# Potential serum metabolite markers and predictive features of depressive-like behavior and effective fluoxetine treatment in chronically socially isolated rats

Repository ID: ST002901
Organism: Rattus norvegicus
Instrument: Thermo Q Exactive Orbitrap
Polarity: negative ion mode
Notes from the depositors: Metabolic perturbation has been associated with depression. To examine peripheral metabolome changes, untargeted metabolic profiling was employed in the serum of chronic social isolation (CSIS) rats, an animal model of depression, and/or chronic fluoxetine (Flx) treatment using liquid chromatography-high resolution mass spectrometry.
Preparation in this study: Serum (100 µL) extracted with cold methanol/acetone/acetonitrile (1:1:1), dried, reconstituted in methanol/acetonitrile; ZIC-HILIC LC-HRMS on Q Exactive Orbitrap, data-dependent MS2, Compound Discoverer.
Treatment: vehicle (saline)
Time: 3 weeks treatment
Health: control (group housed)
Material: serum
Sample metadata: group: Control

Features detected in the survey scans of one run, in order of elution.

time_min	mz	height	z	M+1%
7.93	178.8162	3.0e5	-	-
7.93	176.8182	1.8e5	-	-
7.93	207.9947	1.7e5	-	-
7.93	180.8139	1.3e5	-	-
7.93	262.1296	1.1e5	-	-
7.93	188.0936	9.4e4	-	-
7.93	416.9957	6.8e4	-	-
7.93	124.9966	4.4e4	-	-
7.93	73.0296	4.0e4	-	-
7.93	93.0102	3.2e4	-	-
7.93	430.0317	2.9e4	-	-
7.93	329.9685	1.8e4	-	-
7.98	526.2939	5.6e5	1	28
7.98	129.0571	4.0e5	-	-
7.98	132.8691	3.4e5	-	-
7.98	528.3099	2.6e5	-	-
7.98	494.3253	2.0e5	-	-
7.98	506.3252	1.9e5	-	-
7.98	504.3101	1.3e5	-	-
7.98	106.9821	1.2e5	-	-
7.98	508.3403	1.1e5	-	-
7.98	125.9922	9.0e4	-	-
7.98	255.0806	8.7e4	-	-
7.98	155.8753	8.5e4	-	-
7.98	178.8814	7.4e4	-	-
7.98	647.3210	7.2e4	-	-
7.98	94.9817	6.2e4	-	-
7.98	645.3046	5.5e4	-	-
7.98	138.0321	4.5e4	-	-
7.98	122.9772	4.1e4	-	-
7.98	185.1190	1.8e4	-	-
7.98	115.0221	1.7e4	-	-
7.98	211.0365	1.6e4	-	-
8.04	256.0595	5.8e5	-	-
8.04	266.0881	5.2e5	1	14
8.04	346.0814	5.0e5	-	-
8.04	75.0090	2.3e5	-	-
8.04	258.0566	2.3e5	-	-
8.04	239.0776	1.7e5	-	-
8.04	220.0831	1.5e5	-	-
8.04	310.1144	1.3e5	-	-
8.04	71.0139	1.3e5	-	-
8.04	157.0154	9.9e4	-	-
8.04	474.2622	8.7e4	-	-
8.04	283.2639	8.6e4	-	-
8.04	255.2329	8.6e4	-	-
8.04	261.1277	6.1e4	-	-
8.04	187.9426	5.1e4	-	-
8.04	162.8951	4.9e4	-	-
8.04	160.8980	4.5e4	-	-
8.04	122.0009	3.0e4	-	-
8.04	221.0127	2.7e4	-	-
8.04	268.9972	2.3e4	-	-
8.04	178.9782	2.2e4	-	-
8.04	209.8564	2.0e4	-	-
8.04	142.0521	1.9e4	-	-
8.04	166.0519	1.9e4	-	-
8.04	217.9769	1.8e4	-	-
8.04	229.9527	1.7e4	-	-
8.04	89.0085	1.4e4	-	-
8.04	165.0316	1.4e4	-	-
8.09	450.2627	5.8e5	-	-
8.09	595.2891	4.4e5	1	30
8.09	597.3049	3.7e5	1	24
8.09	265.0928	2.7e5	1	8
8.09	231.9320	2.7e5	-	-
8.09	585.3046	2.6e5	-	-
8.09	134.8664	2.5e5	-	-
8.09	66.5933	1.8e5	-	-
8.09	313.0929	1.1e5	-	-
8.09	136.8644	9.8e4	-	-
8.09	160.0414	7.6e4	-	-
8.09	121.0308	5.9e4	-	-
8.09	520.2656	4.7e4	-	-
8.09	89.0337	4.6e4	-	-
8.09	167.0028	4.3e4	-	-
8.09	163.9094	3.3e4	-	-
8.09	232.9318	3.1e4	-	-
8.09	193.0723	3.0e4	-	-
8.09	164.8919	1.6e4	-	-
8.09	235.9265	1.5e4	-	-
8.09	156.0678	1.1e4	-	-
8.15	103.0411	4.3e5	-	-
8.15	171.1149	4.2e5	-	-
8.15	215.0334	4.1e5	-	-
8.15	464.3143	4.0e5	-	-
8.15	242.0522	2.2e5	-	-
8.15	217.0302	1.3e5	-	-
8.15	146.9398	6.4e4	-	-
8.15	157.8732	5.8e4	-	-
8.15	211.0843	4.6e4	-	-
8.15	204.0305	3.7e4	-	-
8.15	138.8613	2.3e4	-	-
8.15	189.9324	2.2e4	-	-
8.15	194.0829	1.9e4	-	-
8.15	199.0726	1.8e4	-	-
8.15	311.1688	1.5e4	-	-
8.21	880.6077	1.4e5	-	-
8.21	308.0777	9.1e4	-	-
8.21	635.2839	4.8e4	-	-
